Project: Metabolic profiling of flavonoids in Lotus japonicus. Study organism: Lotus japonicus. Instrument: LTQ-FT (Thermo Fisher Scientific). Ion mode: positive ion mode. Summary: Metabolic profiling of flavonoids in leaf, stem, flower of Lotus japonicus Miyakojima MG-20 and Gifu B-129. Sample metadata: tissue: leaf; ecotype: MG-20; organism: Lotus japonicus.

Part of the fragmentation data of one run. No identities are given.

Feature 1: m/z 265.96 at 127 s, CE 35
strong (>30%): 249.06

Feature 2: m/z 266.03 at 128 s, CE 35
strong (>30%): 249.05

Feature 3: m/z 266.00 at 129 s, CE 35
strong (>30%): 249.00

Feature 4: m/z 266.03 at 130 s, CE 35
strong (>30%): 249.09

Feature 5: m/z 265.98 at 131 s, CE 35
strong (>30%): 249.05

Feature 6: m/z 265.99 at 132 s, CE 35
strong (>30%): 249.05

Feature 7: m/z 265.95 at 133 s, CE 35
strong (>30%): 249.13

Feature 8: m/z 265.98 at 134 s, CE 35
strong (>30%): 249.15

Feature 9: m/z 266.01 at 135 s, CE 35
strong (>30%): 249.07

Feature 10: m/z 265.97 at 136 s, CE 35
strong (>30%): 249.08

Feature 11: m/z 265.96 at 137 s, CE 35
strong (>30%): 249.02

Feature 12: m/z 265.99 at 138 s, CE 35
strong (>30%): 249.08

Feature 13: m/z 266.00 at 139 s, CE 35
strong (>30%): 249.06

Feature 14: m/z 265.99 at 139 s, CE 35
strong (>30%): 249.05

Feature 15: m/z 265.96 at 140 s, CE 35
strong (>30%): 249.12

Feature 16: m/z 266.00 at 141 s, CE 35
strong (>30%): 249.08

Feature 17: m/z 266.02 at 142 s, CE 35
strong (>30%): 249.07

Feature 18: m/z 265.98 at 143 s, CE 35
strong (>30%): 249.12

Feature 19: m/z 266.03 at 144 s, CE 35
strong (>30%): 249.02

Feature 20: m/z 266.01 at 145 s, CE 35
strong (>30%): 249.02

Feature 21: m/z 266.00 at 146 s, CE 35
strong (>30%): 249.05

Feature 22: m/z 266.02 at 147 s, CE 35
strong (>30%): 249.03

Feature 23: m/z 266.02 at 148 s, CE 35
strong (>30%): 249.07

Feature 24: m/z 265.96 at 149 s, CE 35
strong (>30%): 249.04

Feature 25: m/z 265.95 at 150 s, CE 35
strong (>30%): 249.08

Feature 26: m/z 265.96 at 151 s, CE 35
strong (>30%): 249.09

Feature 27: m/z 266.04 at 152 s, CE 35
strong (>30%): 249.02

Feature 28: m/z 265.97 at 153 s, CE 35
strong (>30%): 249.06

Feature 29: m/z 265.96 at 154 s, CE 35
strong (>30%): 249.03

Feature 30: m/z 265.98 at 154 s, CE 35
strong (>30%): 249.08

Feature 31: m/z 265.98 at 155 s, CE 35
strong (>30%): 249.12

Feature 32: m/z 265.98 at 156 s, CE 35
strong (>30%): 249.13

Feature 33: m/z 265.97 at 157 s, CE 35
strong (>30%): 249.04

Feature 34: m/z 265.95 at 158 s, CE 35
strong (>30%): 249.14

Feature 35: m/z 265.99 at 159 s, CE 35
strong (>30%): 249.08

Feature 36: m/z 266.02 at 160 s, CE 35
strong (>30%): 249.12

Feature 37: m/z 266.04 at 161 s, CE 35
strong (>30%): 249.10

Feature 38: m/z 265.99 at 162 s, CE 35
strong (>30%): 249.08

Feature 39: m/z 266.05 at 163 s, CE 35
strong (>30%): 249.04

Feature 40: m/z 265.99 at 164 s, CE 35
strong (>30%): 249.01

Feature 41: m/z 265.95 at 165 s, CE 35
strong (>30%): 249.07

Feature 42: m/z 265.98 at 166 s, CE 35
strong (>30%): 249.01

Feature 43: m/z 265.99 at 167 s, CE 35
strong (>30%): 249.08

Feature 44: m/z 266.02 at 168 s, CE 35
strong (>30%): 249.05

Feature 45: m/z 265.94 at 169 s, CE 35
strong (>30%): 249.07

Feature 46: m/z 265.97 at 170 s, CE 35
strong (>30%): 249.06

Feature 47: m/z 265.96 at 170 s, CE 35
strong (>30%): 249.06

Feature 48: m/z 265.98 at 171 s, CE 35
strong (>30%): 249.03

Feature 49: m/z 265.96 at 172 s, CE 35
strong (>30%): 249.06

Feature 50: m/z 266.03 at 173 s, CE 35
strong (>30%): 249.13

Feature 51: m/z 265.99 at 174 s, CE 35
strong (>30%): 249.05
